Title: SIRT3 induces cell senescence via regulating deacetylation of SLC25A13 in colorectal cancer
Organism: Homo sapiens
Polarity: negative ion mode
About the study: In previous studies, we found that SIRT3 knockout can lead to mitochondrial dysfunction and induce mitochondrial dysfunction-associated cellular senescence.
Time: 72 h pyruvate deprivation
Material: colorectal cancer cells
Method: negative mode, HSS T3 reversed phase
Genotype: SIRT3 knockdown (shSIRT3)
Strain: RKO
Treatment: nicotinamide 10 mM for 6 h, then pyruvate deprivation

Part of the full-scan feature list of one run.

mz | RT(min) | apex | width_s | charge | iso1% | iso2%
273.006 | 9.03 | 3.0e5 | 4 | - | - | -
359.994 | 9.03 | 2.7e5 | 4 | - | - | -
559.206 | 9.03 | 1.8e5 | 11 | - | - | -
207.917 | 9.04 | 1.8e6 | 146 | - | - | -
253.071 | 9.04 | 8.6e5 | 5 | - | - | -
513.153 | 9.04 | 3.8e5 | 5 | - | - | -
159.885 | 9.04 | 3.2e5 | 126 | - | - | -
124.889 | 9.04 | 1.9e5 | 71 | - | - | -
320.863 | 9.06 | 1.7e5 | 76 | - | - | -
217.107 | 9.06 | 1.6e5 | 5 | - | - | -
315.173 | 9.08 | 1.4e6 | 5 | 1 | 16 | -
179.033 | 9.08 | 6.1e5 | 8 | - | - | -
374.174 | 9.08 | 4.3e5 | 5 | - | - | -
91.028 | 9.08 | 3.1e5 | 12 | - | - | -
183.065 | 9.09 | 6.3e5 | 6 | - | - | -
143.070 | 9.09 | 3.0e5 | 145 | - | - | -
208.060 | 9.11 | 4.0e5 | 5 | - | - | -
135.043 | 9.11 | 2.7e5 | 8 | - | - | -
261.133 | 9.13 | 4.5e5 | 6 | - | - | -
271.066 | 9.13 | 3.0e5 | 4 | - | - | -
676.303 | 9.13 | 2.6e5 | 5 | - | - | -
453.784 | 9.13 | 2.1e5 | 55 | - | - | -
545.263 | 9.13 | 1.6e5 | 8 | - | - | -
438.132 | 9.14 | 2.2e5 | 4 | - | - | -
375.842 | 9.14 | 1.7e5 | 53 | - | - | -
260.092 | 9.16 | 6.5e5 | 4 | - | - | -
348.858 | 9.16 | 6.3e5 | 124 | - | - | -
306.867 | 9.16 | 2.0e5 | 61 | - | - | -
122.031 | 9.18 | 2.6e5 | 7 | - | - | -
91.919 | 9.18 | 2.1e5 | 66 | - | - | -
453.041 | 9.19 | 5.4e5 | 5 | - | - | -
91.028 | 9.19 | 2.9e5 | 4 | - | - | -
383.160 | 9.19 | 2.8e5 | 4 | - | - | -
352.011 | 9.19 | 2.1e5 | 4 | - | - | -
343.138 | 9.21 | 1.9e6 | 5 | 1 | 20 | -
129.054 | 9.21 | 1.3e6 | 11 | - | - | -
185.080 | 9.21 | 8.4e5 | 16 | - | - | -
254.066 | 9.21 | 4.4e5 | 6 | - | - | -
229.133 | 9.21 | 4.1e5 | 4 | - | - | -
213.870 | 9.21 | 3.8e5 | 149 | - | - | -
309.107 | 9.21 | 3.4e5 | 5 | - | - | -
297.133 | 9.21 | 3.3e5 | 9 | - | - | -
350.117 | 9.21 | 2.4e5 | 5 | - | - | -
325.853 | 9.21 | 1.9e5 | 31 | - | - | -
370.106 | 9.21 | 1.7e5 | 4 | - | - | -
141.090 | 9.21 | 1.7e5 | 6 | - | - | -
407.035 | 9.21 | 1.6e5 | 4 | - | - | -
236.091 | 9.22 | 1.9e6 | 4 | 1 | 11 | -
244.064 | 9.22 | 5.5e5 | 4 | - | - | -
263.149 | 9.22 | 3.0e5 | 10 | - | - | -
210.076 | 9.22 | 2.6e5 | 11 | - | - | -
323.871 | 9.24 | 1.9e5 | 93 | - | - | -
628.300 | 9.28 | 1.7e6 | 6 | 1 | 31 | -
408.122 | 9.28 | 8.5e5 | 5 | - | - | -
276.086 | 9.28 | 6.0e5 | 5 | - | - | -
212.091 | 9.28 | 5.1e5 | 6 | - | - | -
245.092 | 9.28 | 3.9e5 | 4 | - | - | -
275.103 | 9.28 | 1.7e5 | 4 | - | - | -
686.305 | 9.29 | 6.0e5 | 5 | - | - | -
409.106 | 9.29 | 2.5e5 | 5 | - | - | -
127.075 | 9.31 | 9.5e5 | 6 | - | - | -
333.090 | 9.31 | 5.4e5 | 6 | - | - | -
179.033 | 9.31 | 5.1e5 | 7 | - | - | -
446.195 | 9.31 | 4.8e5 | 8 | - | - | -
165.054 | 9.31 | 3.7e5 | 6 | - | - | -
255.113 | 9.31 | 3.6e5 | 8 | - | - | -
270.990 | 9.31 | 3.5e5 | 4 | - | - | -
458.104 | 9.31 | 2.4e5 | 12 | - | - | -
90.008 | 9.31 | 1.7e5 | 88 | - | - | -
343.205 | 9.33 | 1.6e6 | 4 | - | - | -
135.043 | 9.33 | 3.3e5 | 7 | - | - | -
163.927 | 9.33 | 2.8e5 | 139 | - | - | -
329.808 | 9.33 | 1.8e5 | 41 | - | - | -
425.137 | 9.34 | 2.5e5 | 4 | - | - | -
193.072 | 9.34 | 1.8e5 | 53 | - | - | -
400.189 | 9.36 | 1.2e6 | 5 | 1 | 17 | -
373.082 | 9.36 | 6.4e5 | 8 | 1 | 17 | -
458.020 | 9.36 | 3.9e5 | 6 | - | - | -
317.116 | 9.36 | 3.4e5 | 10 | - | - | -
406.027 | 9.36 | 2.8e5 | 7 | - | - | -
455.021 | 9.36 | 2.6e5 | 6 | - | - | -
305.095 | 9.36 | 2.4e5 | 7 | - | - | -
468.015 | 9.36 | 2.3e5 | 6 | - | - | -
406.142 | 9.36 | 2.2e5 | 5 | - | - | -
449.029 | 9.36 | 1.8e5 | 4 | - | - | -
578.158 | 9.36 | 1.8e5 | 4 | - | - | -
519.012 | 9.36 | 1.7e5 | 5 | - | - | -
392.185 | 9.38 | 9.3e5 | 6 | 1 | 18 | -
397.176 | 9.38 | 8.8e5 | 5 | - | - | -
429.113 | 9.38 | 7.9e5 | 5 | 1 | 35 | -
273.123 | 9.38 | 6.3e5 | 8 | - | - | -
681.297 | 9.38 | 4.8e5 | 5 | 1 | 42 | -
146.922 | 9.38 | 4.8e5 | 156 | - | - | -
450.016 | 9.38 | 4.7e5 | 6 | - | - | -
703.209 | 9.38 | 4.6e5 | 6 | 1 | 32 | -
474.110 | 9.38 | 3.6e5 | 5 | - | - | -
482.080 | 9.38 | 3.5e5 | 5 | - | - | -
735.216 | 9.38 | 3.5e5 | 4 | - | - | -
596.955 | 9.38 | 3.2e5 | 6 | - | - | -
414.096 | 9.38 | 3.0e5 | 7 | - | - | -
323.106 | 9.38 | 3.0e5 | 8 | - | - | -
492.109 | 9.38 | 3.0e5 | 5 | - | - | -
479.115 | 9.38 | 2.1e5 | 4 | - | - | -
502.221 | 9.38 | 2.0e5 | 5 | - | - | -
598.954 | 9.38 | 1.9e5 | 6 | - | - | -
419.086 | 9.38 | 1.7e5 | 7 | - | - | -
383.108 | 9.38 | 1.7e5 | 4 | - | - | -
455.061 | 9.38 | 1.6e5 | 4 | - | - | -
496.023 | 9.39 | 8.3e5 | 6 | 1 | 21 | -
345.111 | 9.39 | 5.3e5 | 4 | - | - | -
345.184 | 9.39 | 4.3e5 | 7 | - | - | -
492.028 | 9.39 | 2.9e5 | 6 | - | - | -
162.065 | 9.39 | 2.3e5 | 136 | - | - | -
133.050 | 9.39 | 2.0e5 | 22 | - | - | -
164.034 | 9.39 | 1.9e5 | 79 | - | - | -
470.116 | 9.39 | 1.7e5 | 5 | - | - | -
306.075 | 9.41 | 4.9e5 | 10 | - | - | -
303.137 | 9.41 | 2.8e5 | 4 | - | - | -
542.216 | 9.41 | 2.5e5 | 5 | - | - | -
257.095 | 9.41 | 1.9e5 | 5 | - | - | -
244.027 | 9.42 | 4.0e5 | 9 | - | - | -
422.138 | 9.42 | 2.5e5 | 6 | - | - | -
189.112 | 9.42 | 2.4e5 | 7 | - | - | -
387.002 | 9.44 | 7.2e5 | 5 | - | - | -
332.218 | 9.44 | 4.5e5 | 4 | - | - | -
389.002 | 9.44 | 3.8e5 | 5 | - | - | -
236.929 | 9.44 | 2.4e5 | 51 | - | - | -
475.159 | 9.44 | 1.7e5 | 4 | - | - | -
573.294 | 9.46 | 5.9e5 | 6 | 1 | 28 | -
448.153 | 9.46 | 4.8e5 | 5 | - | - | -
154.013 | 9.46 | 1.7e5 | 112 | - | - | -
287.021 | 9.47 | 8.3e5 | 4 | - | - | -
1038.018 | 9.47 | 7.9e5 | 4 | 2 | 115 | -
125.095 | 9.47 | 3.1e5 | 4 | - | - | -
193.049 | 9.47 | 3.0e5 | 7 | - | - | -
209.078 | 9.47 | 2.6e5 | 4 | - | - | -
157.085 | 9.49 | 3.2e5 | 31 | - | - | -
377.083 | 9.49 | 3.0e5 | 6 | - | - | -
138.054 | 9.49 | 1.7e5 | 6 | - | - | -
155.070 | 9.49 | 1.6e5 | 73 | - | - | -
150.065 | 9.51 | 3.4e5 | 143 | - | - | -
459.164 | 9.51 | 1.6e5 | 6 | - | - | -
333.090 | 9.54 | 1.1e6 | 7 | - | - | -
89.924 | 9.56 | 4.8e5 | 177 | - | - | -
401.076 | 9.56 | 3.2e5 | 9 | - | - | -
574.278 | 9.57 | 2.7e5 | 14 | - | - | -
309.962 | 9.57 | 2.0e5 | 4 | - | - | -
215.033 | 9.57 | 1.6e5 | 4 | - | - | -
214.143 | 9.59 | 9.8e5 | 5 | - | - | -
542.216 | 9.59 | 9.0e5 | 5 | 1 | 24 | -
221.080 | 9.59 | 1.8e5 | 4 | - | - | -
210.112 | 9.59 | 1.7e5 | 4 | - | - | -
324.964 | 9.61 | 7.1e5 | 5 | - | - | -
337.122 | 9.62 | 3.2e5 | 4 | - | - | -
363.874 | 9.62 | 1.8e5 | 74 | - | - | -
498.977 | 9.64 | 4.4e5 | 27 | 1 | 30 | 33
131.035 | 9.64 | 1.9e5 | 15 | - | - | -
148.050 | 9.66 | 8.3e5 | 130 | - | - | -
82.028 | 9.66 | 7.9e5 | 155 | - | - | -
93.008 | 9.66 | 6.3e5 | 74 | - | - | -
223.899 | 9.66 | 6.2e5 | 130 | - | - | -
91.028 | 9.66 | 3.8e5 | 46 | - | - | -
123.054 | 9.66 | 3.7e5 | 131 | - | - | -
138.065 | 9.66 | 3.4e5 | 104 | - | - | -
209.065 | 9.66 | 3.0e5 | 132 | - | - | -
138.029 | 9.66 | 2.7e5 | 38 | - | - | -
189.076 | 9.66 | 2.5e5 | 67 | - | - | -
187.061 | 9.66 | 2.4e5 | 141 | - | - | -
173.045 | 9.66 | 2.1e5 | 94 | - | - | -
196.071 | 9.66 | 1.9e5 | 137 | - | - | -
177.076 | 9.66 | 1.9e5 | 113 | - | - | -
343.204 | 9.67 | 3.3e5 | 6 | - | - | -
119.913 | 9.67 | 2.9e5 | 144 | - | - | -
473.144 | 9.67 | 1.8e5 | 5 | - | - | -
87.923 | 9.69 | 1.0e6 | 87 | - | - | -
118.898 | 9.69 | 4.3e5 | 143 | - | - | -
207.011 | 9.69 | 4.1e5 | 25 | - | - | -
244.064 | 9.69 | 3.9e5 | 8 | - | - | -
191.927 | 9.69 | 3.4e5 | 85 | - | - | -
249.021 | 9.69 | 2.9e5 | 4 | - | - | -
475.159 | 9.69 | 2.1e5 | 7 | - | - | -
221.901 | 9.72 | 1.8e6 | 139 | - | - | -
371.058 | 9.72 | 1.2e6 | 25 | - | - | -
102.921 | 9.72 | 1.7e5 | 58 | - | - | -
144.044 | 9.74 | 8.8e5 | 6 | - | - | -
508.028 | 9.74 | 5.7e5 | 5 | - | - | -
321.871 | 9.74 | 4.5e5 | 109 | - | - | -
199.096 | 9.74 | 3.5e5 | 20 | - | - | -
222.901 | 9.74 | 2.4e5 | 144 | - | - | -
188.948 | 9.74 | 2.0e5 | 112 | - | - | -
510.028 | 9.74 | 1.7e5 | 5 | - | - | -
507.185 | 9.74 | 1.6e5 | 4 | - | - | -
386.210 | 9.76 | 1.1e6 | 9 | 1 | 21 | -
212.091 | 9.76 | 4.9e5 | 9 | - | - | -
321.191 | 9.76 | 2.5e5 | 9 | - | - | -
227.128 | 9.76 | 1.9e5 | 18 | - | - | -
187.927 | 9.77 | 4.0e5 | 119 | - | - | -
311.842 | 9.77 | 2.3e5 | 50 | - | - | -
486.785 | 9.77 | 1.7e5 | 48 | - | - | -
226.107 | 9.79 | 1.7e6 | 5 | 1 | 10 | -
